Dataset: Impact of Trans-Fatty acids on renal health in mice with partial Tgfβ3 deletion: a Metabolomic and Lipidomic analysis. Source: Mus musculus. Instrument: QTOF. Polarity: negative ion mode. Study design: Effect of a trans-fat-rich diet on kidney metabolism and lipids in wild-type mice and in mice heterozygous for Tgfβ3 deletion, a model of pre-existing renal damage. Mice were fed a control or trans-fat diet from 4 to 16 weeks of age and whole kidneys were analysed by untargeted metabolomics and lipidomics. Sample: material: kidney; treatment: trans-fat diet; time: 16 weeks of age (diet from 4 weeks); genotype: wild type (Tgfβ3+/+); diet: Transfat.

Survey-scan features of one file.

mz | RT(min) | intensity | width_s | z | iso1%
275.909 | 0.78 | 2.3e3 | 6 | - | -
385.139 | 0.78 | 2.1e3 | 6 | - | -
551.174 | 0.78 | 1.8e3 | 4 | - | -
183.880 | 0.78 | 1.7e3 | 5 | - | -
410.100 | 0.78 | 1.7e3 | 5 | - | -
345.864 | 0.78 | 1.7e3 | 4 | - | -
158.889 | 0.78 | 1.5e3 | 9 | - | -
354.063 | 0.78 | 1.5e3 | 6 | - | -
397.904 | 0.78 | 1.4e3 | 4 | - | -
236.021 | 0.78 | 1.4e3 | 7 | - | -
594.147 | 0.78 | 1.4e3 | 4 | - | -
338.109 | 0.78 | 1.3e3 | 10 | - | -
399.902 | 0.78 | 1.1e3 | 5 | - | -
148.981 | 0.78 | 1.0e3 | 7 | - | -
170.869 | 0.80 | 2.8e3 | 10 | - | -
237.080 | 0.80 | 2.8e3 | 6 | - | -
144.872 | 0.80 | 2.5e3 | 7 | - | -
182.059 | 0.80 | 2.3e3 | 8 | - | -
142.876 | 0.80 | 2.3e3 | 7 | - | -
200.863 | 0.80 | 2.3e3 | 6 | - | -
344.112 | 0.80 | 2.0e3 | 6 | - | -
389.127 | 0.80 | 1.9e3 | 5 | - | -
362.936 | 0.80 | 1.9e3 | 8 | - | -
217.885 | 0.80 | 1.9e3 | 7 | - | -
167.875 | 0.80 | 1.9e3 | 6 | - | -
156.894 | 0.80 | 1.8e3 | 13 | - | -
231.967 | 0.80 | 1.7e3 | 4 | - | -
166.866 | 0.80 | 1.6e3 | 9 | - | -
125.097 | 0.80 | 1.6e3 | 9 | - | -
202.860 | 0.80 | 1.4e3 | 6 | - | -
173.082 | 0.80 | 1.4e3 | 4 | - | -
276.916 | 0.80 | 1.4e3 | 5 | - | -
199.038 | 0.80 | 1.3e3 | 5 | - | -
193.857 | 0.80 | 1.3e3 | 5 | - | -
219.928 | 0.80 | 1.3e3 | 7 | - | -
271.835 | 0.80 | 1.2e3 | 6 | - | -
329.901 | 0.80 | 1.2e3 | 6 | - | -
150.906 | 0.80 | 1.2e3 | 8 | - | -
237.856 | 0.80 | 1.1e3 | 6 | - | -
187.098 | 0.81 | 3.3e3 | 6 | - | -
291.903 | 0.81 | 3.1e3 | 9 | - | -
364.929 | 0.81 | 2.2e3 | 6 | - | -
171.103 | 0.81 | 2.2e3 | 8 | - | -
570.173 | 0.81 | 1.9e3 | 5 | - | -
114.024 | 0.81 | 1.7e3 | 6 | - | -
1010.026 | 0.81 | 1.6e3 | 5 | - | -
437.946 | 0.81 | 1.6e3 | 9 | - | -
120.898 | 0.81 | 1.6e3 | 6 | - | -
106.900 | 0.81 | 1.4e3 | 11 | - | -
144.045 | 0.81 | 1.4e3 | 4 | - | -
376.066 | 0.81 | 1.4e3 | 10 | - | -
511.965 | 0.81 | 1.3e3 | 5 | - | -
585.981 | 0.81 | 1.2e3 | 4 | - | -
439.943 | 0.81 | 1.2e3 | 7 | - | -
257.938 | 0.81 | 1.1e3 | 10 | - | -
203.016 | 0.81 | 1.1e3 | 9 | - | -
118.899 | 0.83 | 3.4e3 | 5 | - | -
277.122 | 0.83 | 2.8e3 | 5 | - | -
559.204 | 0.83 | 2.7e3 | 9 | - | -
236.097 | 0.83 | 2.1e3 | 4 | - | -
201.039 | 0.83 | 2.0e3 | 6 | - | -
124.875 | 0.83 | 1.8e3 | 5 | - | -
126.936 | 0.83 | 1.3e3 | 18 | - | -
133.905 | 0.83 | 1.3e3 | 10 | - | -
207.069 | 0.83 | 1.3e3 | 5 | - | -
128.932 | 0.83 | 1.1e3 | 24 | - | -
141.091 | 0.83 | 1.1e3 | 7 | - | -
376.191 | 0.85 | 2.7e3 | 5 | - | -
144.991 | 0.85 | 2.4e3 | 7 | - | -
333.077 | 0.85 | 1.9e3 | 13 | - | -
92.902 | 0.85 | 1.6e3 | 22 | - | -
353.049 | 0.85 | 1.5e3 | 7 | - | -
228.989 | 0.85 | 1.5e3 | 19 | - | -
548.264 | 0.85 | 1.4e3 | 7 | - | -
299.028 | 0.85 | 1.2e3 | 8 | - | -
255.940 | 0.85 | 1.2e3 | 9 | - | -
370.088 | 0.85 | 1.1e3 | 11 | - | -
383.004 | 0.85 | 1.1e3 | 5 | - | -
132.868 | 0.86 | 3.3e3 | 14 | - | -
128.959 | 0.86 | 2.8e3 | 8 | - | -
317.083 | 0.86 | 2.7e3 | 14 | - | -
280.983 | 0.86 | 2.5e3 | 15 | - | -
402.025 | 0.86 | 2.3e3 | 10 | - | -
256.935 | 0.86 | 1.7e3 | 6 | - | -
150.980 | 0.86 | 1.5e3 | 12 | - | -
188.949 | 0.86 | 1.4e3 | 13 | - | -
253.003 | 0.86 | 1.3e3 | 10 | - | -
137.024 | 0.86 | 1.3e3 | 7 | - | -
372.963 | 0.86 | 1.2e3 | 9 | - | -
265.110 | 0.86 | 1.1e3 | 6 | - | -
386.062 | 0.86 | 1.0e3 | 8 | - | -
401.019 | 0.88 | 2.9e3 | 10 | - | -
342.004 | 0.88 | 2.8e3 | 11 | - | -
197.061 | 0.88 | 2.5e3 | 13 | - | -
329.233 | 0.88 | 1.9e3 | 8 | - | -
267.967 | 0.88 | 1.8e3 | 10 | - | -
311.084 | 0.88 | 1.5e3 | 5 | - | -
281.141 | 0.88 | 1.4e3 | 10 | - | -
410.112 | 0.88 | 1.3e3 | 14 | - | -
211.001 | 0.90 | 2.6e3 | 16 | - | -
108.989 | 0.90 | 2.3e3 | 138 | - | -
94.917 | 0.90 | 2.0e3 | 6 | - | -
209.085 | 0.90 | 1.8e3 | 4 | - | -
219.897 | 0.90 | 1.8e3 | 4 | - | -
218.908 | 0.90 | 1.7e3 | 4 | - | -
176.980 | 0.90 | 1.6e3 | 8 | - | -
596.320 | 0.90 | 1.5e3 | 7 | - | -
158.980 | 0.90 | 1.4e3 | 55 | - | -
290.968 | 0.90 | 1.3e3 | 5 | - | -
136.863 | 0.90 | 1.3e3 | 12 | - | -
227.072 | 0.90 | 1.3e3 | 12 | - | -
169.087 | 0.90 | 1.2e3 | 9 | - | -
122.931 | 0.90 | 1.2e3 | 9 | - | -
90.905 | 0.91 | 3.1e3 | 17 | - | -
300.049 | 0.91 | 3.0e3 | 22 | - | -
303.944 | 0.91 | 2.9e3 | 5 | - | -
217.899 | 0.91 | 2.8e3 | 5 | - | -
399.921 | 0.91 | 2.6e3 | 4 | - | -
184.948 | 0.91 | 2.4e3 | 7 | - | -
227.928 | 0.91 | 2.3e3 | 6 | - | -
401.919 | 0.91 | 2.1e3 | 4 | - | -
260.977 | 0.91 | 2.1e3 | 5 | - | -
391.961 | 0.91 | 1.9e3 | 7 | - | -
272.926 | 0.91 | 1.9e3 | 4 | - | -
183.938 | 0.91 | 1.9e3 | 6 | - | -
274.991 | 0.91 | 1.6e3 | 4 | - | -
228.936 | 0.91 | 1.6e3 | 5 | - | -
331.976 | 0.91 | 1.3e3 | 11 | - | -
391.889 | 0.91 | 1.3e3 | 4 | - | -
218.982 | 0.91 | 1.2e3 | 10 | - | -
351.217 | 0.91 | 1.2e3 | 15 | - | -
293.914 | 0.91 | 1.1e3 | 4 | - | -
220.904 | 0.91 | 1.1e3 | 5 | - | -
208.929 | 0.91 | 1.0e3 | 18 | - | -
368.088 | 0.93 | 3.0e3 | 12 | - | -
322.045 | 0.93 | 2.0e3 | 16 | - | -
236.971 | 0.93 | 1.8e3 | 4 | - | -
354.072 | 0.95 | 3.4e3 | 12 | - | -
243.027 | 0.95 | 3.3e3 | 22 | - | -
330.979 | 0.95 | 2.8e3 | 13 | - | -
244.976 | 0.95 | 1.2e3 | 18 | - | -
165.913 | 0.96 | 1.5e3 | 33 | - | -
255.909 | 0.96 | 1.1e3 | 16 | - | -
135.902 | 1.00 | 3.5e3 | 46 | - | -
380.977 | 1.00 | 2.1e3 | 23 | - | -
163.897 | 1.00 | 1.5e3 | 30 | - | -
210.911 | 1.00 | 1.3e3 | 28 | - | -
255.106 | 1.00 | 1.1e3 | 9 | - | -
267.113 | 1.01 | 1.8e3 | 6 | - | -
532.268 | 1.01 | 1.1e3 | 23 | - | -
558.120 | 1.03 | 1.9e3 | 5 | 1 | 42
346.056 | 1.03 | 1.7e3 | 39 | - | -
459.204 | 1.03 | 1.1e3 | 7 | - | -
343.250 | 1.05 | 1.8e3 | 9 | - | -
196.894 | 1.05 | 1.5e3 | 36 | - | -
240.061 | 1.05 | 1.2e3 | 25 | - | -
221.154 | 1.05 | 1.1e3 | 6 | - | -
347.093 | 1.06 | 3.3e3 | 17 | 1 | 28
430.974 | 1.06 | 1.7e3 | 15 | - | -
241.145 | 1.06 | 1.6e3 | 5 | - | -
259.022 | 1.08 | 2.7e3 | 64 | - | -
166.920 | 1.10 | 2.6e3 | 41 | - | -
480.971 | 1.15 | 1.9e3 | 14 | - | -
158.942 | 1.15 | 1.2e3 | 50 | - | -
129.976 | 1.15 | 1.1e3 | 79 | - | -
309.206 | 1.16 | 2.5e3 | 6 | - | -
371.208 | 1.16 | 2.0e3 | 4 | - | -
148.903 | 1.18 | 1.4e3 | 20 | - | -
261.873 | 1.18 | 1.2e3 | 25 | - | -
387.287 | 1.20 | 1.4e3 | 6 | - | -
269.130 | 1.20 | 1.1e3 | 14 | - | -
283.138 | 1.21 | 2.8e3 | 8 | - | -
516.273 | 1.21 | 1.3e3 | 14 | - | -
61.989 | 1.21 | 1.2e3 | 58 | - | -
530.968 | 1.30 | 1.5e3 | 16 | - | -
315.254 | 1.33 | 2.2e3 | 6 | - | -
335.223 | 1.33 | 1.6e3 | 18 | - | -
229.011 | 1.36 | 1.3e3 | 162 | - | -
186.936 | 1.36 | 1.3e3 | 35 | - | -
269.213 | 1.38 | 1.4e3 | 8 | - | -
385.222 | 1.38 | 1.4e3 | 5 | - | -
333.136 | 1.41 | 1.9e3 | 6 | - | -
1186.149 | 1.41 | 1.8e3 | 5 | 1 | 34
350.126 | 1.41 | 1.4e3 | 6 | - | -
235.926 | 1.43 | 1.7e3 | 46 | - | -
236.952 | 1.51 | 1.2e3 | 33 | - | -
580.964 | 1.53 | 1.2e3 | 16 | - | -
293.212 | 1.56 | 1.9e3 | 9 | - | -
323.169 | 1.60 | 1.7e3 | 19 | - | -
485.139 | 1.63 | 1.7e3 | 17 | 1 | 46
279.164 | 1.63 | 1.7e3 | 9 | - | -
492.355 | 1.66 | 1.8e3 | 5 | - | -
239.906 | 1.66 | 1.3e3 | 72 | - | -
255.234 | 1.68 | 2.0e3 | 5 | - | -
319.228 | 1.75 | 3.1e3 | 12 | - | -
256.953 | 1.75 | 1.3e3 | 36 | - | -
529.306 | 1.76 | 2.4e3 | 7 | 1 | 26
197.028 | 1.76 | 2.1e3 | 14 | - | -
379.156 | 1.76 | 1.8e3 | 7 | - | -
183.012 | 1.78 | 3.2e3 | 8 | - | -
573.332 | 1.78 | 1.1e3 | 6 | - | -
248.081 | 1.80 | 2.1e3 | 51 | - | -
236.952 | 1.81 | 1.7e3 | 34 | - | -
154.975 | 1.90 | 3.2e3 | 360 | - | -
235.926 | 1.90 | 1.6e3 | 13 | - | -
281.249 | 1.91 | 1.4e3 | 9 | - | -
361.167 | 1.95 | 1.1e3 | 5 | - | -
329.956 | 2.00 | 1.1e3 | 71 | - | -
555.273 | 2.03 | 1.3e3 | 9 | - | -
303.030 | 2.05 | 1.5e3 | 31 | - | -
386.237 | 2.05 | 1.1e3 | 7 | - | -
531.273 | 2.06 | 1.8e3 | 7 | - | -
471.115 | 2.08 | 1.3e3 | 12 | - | -
183.012 | 2.10 | 2.8e3 | 7 | - | -
393.173 | 2.10 | 2.8e3 | 7 | 1 | 25
221.974 | 2.10 | 1.5e3 | 30 | - | -
502.134 | 2.10 | 1.0e3 | 7 | - | -
477.067 | 2.11 | 1.3e3 | 113 | - | -
450.263 | 2.13 | 2.1e3 | 14 | 1 | 29
327.233 | 2.15 | 2.9e3 | 7 | 1 | 23
336.861 | 2.15 | 1.2e3 | 67 | - | -
568.267 | 2.18 | 2.8e3 | 8 | - | -
600.203 | 2.18 | 2.3e3 | 7 | - | -
279.233 | 2.18 | 2.2e3 | 19 | - | -
256.012 | 2.18 | 1.3e3 | 219 | - | -
744.953 | 2.18 | 1.1e3 | 29 | - | -
645.201 | 2.20 | 1.6e3 | 6 | - | -
552.310 | 2.20 | 1.2e3 | 9 | 1 | 49
528.310 | 2.21 | 2.8e3 | 9 | 1 | 32
632.320 | 2.23 | 1.2e3 | 10 | - | -
538.316 | 2.25 | 3.0e3 | 15 | - | -
362.238 | 2.25 | 1.6e3 | 6 | - | -
331.028 | 2.28 | 1.2e3 | 314 | - | -
592.265 | 2.30 | 1.5e3 | 10 | - | -
624.203 | 2.30 | 1.4e3 | 9 | 1 | 44
571.288 | 2.31 | 1.1e3 | 7 | - | -
353.205 | 2.33 | 2.3e3 | 43 | - | -
403.049 | 2.35 | 2.1e3 | 451 | - | -
600.203 | 2.36 | 2.3e3 | 7 | 1 | 37
520.386 | 2.38 | 1.2e3 | 8 | - | -
160.894 | 2.40 | 1.2e3 | 161 | - | -
680.378 | 2.43 | 1.1e3 | 14 | - | -
683.386 | 2.45 | 1.7e3 | 8 | 1 | 36
712.403 | 2.45 | 1.1e3 | 10 | - | -
557.290 | 2.46 | 1.4e3 | 7 | - | -
469.285 | 2.48 | 2.8e3 | 7 | 1 | 29
513.310 | 2.50 | 1.5e3 | 8 | - | -
502.292 | 2.50 | 1.3e3 | 6 | - | -
123.005 | 2.51 | 1.6e3 | 59 | - | -
407.188 | 2.51 | 1.4e3 | 8 | - | -
330.031 | 2.53 | 2.1e3 | 340 | - | -
590.346 | 2.56 | 3.2e3 | 11 | 1 | 32
568.325 | 2.56 | 1.5e3 | 9 | - | -
624.352 | 2.60 | 1.5e3 | 9 | - | -
388.254 | 2.60 | 1.2e3 | 12 | - | -
720.408 | 2.60 | 1.0e3 | 28 | - | -
520.267 | 2.61 | 1.3e3 | 10 | - | -
608.355 | 2.61 | 1.1e3 | 9 | - | -
552.203 | 2.61 | 1.0e3 | 8 | - | -
582.342 | 2.63 | 2.9e3 | 7 | 1 | 30
218.869 | 2.63 | 1.8e3 | 142 | - | -
638.368 | 2.65 | 1.9e3 | 12 | 1 | 36
614.346 | 2.66 | 3.0e3 | 8 | 1 | 39
670.393 | 2.66 | 2.7e3 | 10 | 1 | 36
255.233 | 2.66 | 2.6e3 | 18 | 1 | 29
417.212 | 2.66 | 1.7e3 | 16 | - | -
597.306 | 2.68 | 1.4e3 | 10 | 1 | 46
608.320 | 2.70 | 2.8e3 | 11 | 1 | 27
640.256 | 2.71 | 1.6e3 | 12 | 1 | 38
685.254 | 2.73 | 1.8e3 | 12 | 1 | 58
221.972 | 2.73 | 1.6e3 | 36 | - | -
592.306 | 2.75 | 1.4e3 | 8 | 1 | 41
311.963 | 2.75 | 1.2e3 | 117 | - | -
671.275 | 2.75 | 1.1e3 | 12 | - | -
524.336 | 2.75 | 1.0e3 | 20 | - | -
460.284 | 2.83 | 1.3e3 | 16 | - | -
752.435 | 2.83 | 1.1e3 | 23 | - | -
176.950 | 2.85 | 1.2e3 | 57 | - | -
498.192 | 2.90 | 2.3e3 | 18 | - | -
225.004 | 2.90 | 1.2e3 | 112 | - | -
522.192 | 2.91 | 2.6e3 | 7 | 1 | 24
594.341 | 2.91 | 2.6e3 | 14 | 1 | 26
528.309 | 2.91 | 2.0e3 | 9 | 1 | 43
650.368 | 2.91 | 1.3e3 | 27 | - | -
281.249 | 2.95 | 2.9e3 | 14 | - | -
576.332 | 2.95 | 1.4e3 | 16 | 1 | 55
391.223 | 2.95 | 1.2e3 | 13 | - | -
299.025 | 2.95 | 1.1e3 | 56 | - | -
578.219 | 2.96 | 1.7e3 | 16 | - | -
271.228 | 3.00 | 2.0e3 | 18 | - | -
634.370 | 3.00 | 1.1e3 | 26 | - | -
665.386 | 3.00 | 1.1e3 | 20 | - | -
682.393 | 3.01 | 1.2e3 | 17 | - | -
353.210 | 3.03 | 2.2e3 | 8 | 1 | 20
546.282 | 3.03 | 1.8e3 | 14 | 1 | 33
211.021 | 3.03 | 1.7e3 | 346 | - | -
698.423 | 3.03 | 1.6e3 | 17 | 1 | 31
292.980 | 3.03 | 1.1e3 | 26 | - | -
623.218 | 3.03 | 1.1e3 | 17 | - | -
666.396 | 3.05 | 1.8e3 | 22 | 1 | 55
639.396 | 3.05 | 1.0e3 | 7 | - | -
664.383 | 3.06 | 2.5e3 | 17 | - | -
507.329 | 3.06 | 1.2e3 | 26 | - | -
634.334 | 3.08 | 1.3e3 | 18 | - | -
696.408 | 3.11 | 1.6e3 | 23 | - | -
235.926 | 3.13 | 1.7e3 | 8 | - | -
423.252 | 3.13 | 1.7e3 | 16 | - | -
221.969 | 3.13 | 1.3e3 | 16 | - | -
528.310 | 3.15 | 2.1e3 | 9 | 1 | 35
435.252 | 3.20 | 1.4e3 | 22 | - | -
365.237 | 3.21 | 1.5e3 | 9 | - | -
610.373 | 3.23 | 1.4e3 | 11 | - | -
474.193 | 3.25 | 2.9e3 | 8 | 1 | 29
438.299 | 3.25 | 1.1e3 | 6 | - | -
715.367 | 3.26 | 1.5e3 | 10 | 1 | 41
236.952 | 3.28 | 1.7e3 | 74 | - | -
690.399 | 3.28 | 1.2e3 | 24 | - | -
176.952 | 3.28 | 1.1e3 | 13 | - | -
432.280 | 3.31 | 2.7e3 | 13 | 1 | 26
235.926 | 3.31 | 1.7e3 | 13 | - | -
604.361 | 3.31 | 1.5e3 | 23 | - | -
329.958 | 3.31 | 1.1e3 | 105 | - | -
327.184 | 3.36 | 1.3e3 | 266 | - | -
711.418 | 3.36 | 1.1e3 | 12 | - | -
577.086 | 3.38 | 1.6e3 | 426 | - | -
618.342 | 3.38 | 1.6e3 | 18 | - | -
578.346 | 3.40 | 2.3e3 | 18 | - | -
417.241 | 3.41 | 1.0e3 | 24 | - | -
592.362 | 3.46 | 1.8e3 | 20 | - | -
166.995 | 3.48 | 1.6e3 | 144 | - | -
527.355 | 3.50 | 1.6e3 | 19 | 1 | 28
466.330 | 3.50 | 1.4e3 | 15 | - | -
297.244 | 3.51 | 1.5e3 | 18 | - | -
188.933 | 3.51 | 1.1e3 | 36 | - | -
652.384 | 3.53 | 1.4e3 | 17 | - | -
255.943 | 3.53 | 1.1e3 | 45 | - | -
399.148 | 3.56 | 1.3e3 | 21 | - | -
389.194 | 3.58 | 1.2e3 | 25 | - | -
668.413 | 3.60 | 1.7e3 | 28 | - | -
594.342 | 3.63 | 1.9e3 | 10 | - | -
490.179 | 3.65 | 2.7e3 | 9 | 1 | 30
235.926 | 3.65 | 1.9e3 | 14 | - | -
568.196 | 3.65 | 1.3e3 | 6 | - | -
253.218 | 3.65 | 1.1e3 | 19 | - | -
471.255 | 3.66 | 2.5e3 | 7 | 1 | 28
636.387 | 3.70 | 1.1e3 | 26 | - | -
596.357 | 3.73 | 1.9e3 | 11 | 1 | 47
283.265 | 3.81 | 3.2e3 | 14 | - | -
666.399 | 3.81 | 2.5e3 | 15 | 1 | 43
548.297 | 3.81 | 2.0e3 | 10 | 1 | 32
580.234 | 3.81 | 2.0e3 | 10 | - | -
654.370 | 3.83 | 1.6e3 | 22 | - | -
625.233 | 3.83 | 1.2e3 | 11 | 1 | 50
698.425 | 3.86 | 1.7e3 | 11 | 1 | 42
552.367 | 3.88 | 2.2e3 | 26 | - | -
439.209 | 3.88 | 1.8e3 | 9 | - | -
465.208 | 3.88 | 1.5e3 | 7 | - | -
568.195 | 3.88 | 1.0e3 | 9 | - | -
449.164 | 3.90 | 2.9e3 | 8 | 1 | 29
425.164 | 3.90 | 2.7e3 | 9 | 1 | 23
415.210 | 3.90 | 2.3e3 | 7 | 1 | 27
456.182 | 3.90 | 2.2e3 | 9 | 1 | 25
470.161 | 3.90 | 2.1e3 | 8 | 1 | 32
494.162 | 3.90 | 2.0e3 | 8 | 1 | 32
480.182 | 3.90 | 2.0e3 | 9 | 1 | 43
279.233 | 3.91 | 2.7e3 | 8 | - | -
441.208 | 3.91 | 1.8e3 | 8 | - | -
413.213 | 3.91 | 1.4e3 | 8 | - | -
618.216 | 3.91 | 1.2e3 | 8 | - | -
437.213 | 3.91 | 1.1e3 | 9 | - | -
526.306 | 3.93 | 1.3e3 | 27 | - | -
176.950 | 3.93 | 1.2e3 | 56 | - | -
546.282 | 3.93 | 1.1e3 | 29 | - | -
623.218 | 3.95 | 1.2e3 | 30 | - | -
437.268 | 3.96 | 2.4e3 | 28 | - | -
221.970 | 3.96 | 1.2e3 | 8 | - | -
262.912 | 3.96 | 1.0e3 | 180 | - | -
218.884 | 3.96 | 1.0e3 | 15 | - | -
235.925 | 4.00 | 1.8e3 | 11 | - | -
636.352 | 4.00 | 1.7e3 | 15 | 1 | 45
713.285 | 4.00 | 1.2e3 | 15 | 1 | 65
198.966 | 4.01 | 2.1e3 | 438 | - | -
624.223 | 4.01 | 1.3e3 | 26 | - | -
131.897 | 4.05 | 1.3e3 | 24 | - | -
409.273 | 4.11 | 1.2e3 | 24 | - | -
158.940 | 4.11 | 1.1e3 | 28 | - | -
164.930 | 4.13 | 1.6e3 | 51 | - | -
292.981 | 4.15 | 1.1e3 | 20 | - | -
239.905 | 4.16 | 1.7e3 | 144 | - | -
152.994 | 4.18 | 1.2e3 | 41 | - | -
230.956 | 4.20 | 1.1e3 | 295 | - | -
620.356 | 4.26 | 1.6e3 | 17 | 1 | 53
419.256 | 4.28 | 1.7e3 | 13 | - | -
258.916 | 4.28 | 1.2e3 | 64 | - | -
606.377 | 4.30 | 1.4e3 | 10 | - | -
551.087 | 4.38 | 1.1e3 | 174 | - | -
176.953 | 4.38 | 1.1e3 | 8 | - | -
594.217 | 4.40 | 2.5e3 | 11 | - | -
357.172 | 4.40 | 1.8e3 | 13 | - | -
391.135 | 4.40 | 1.1e3 | 12 | - | -
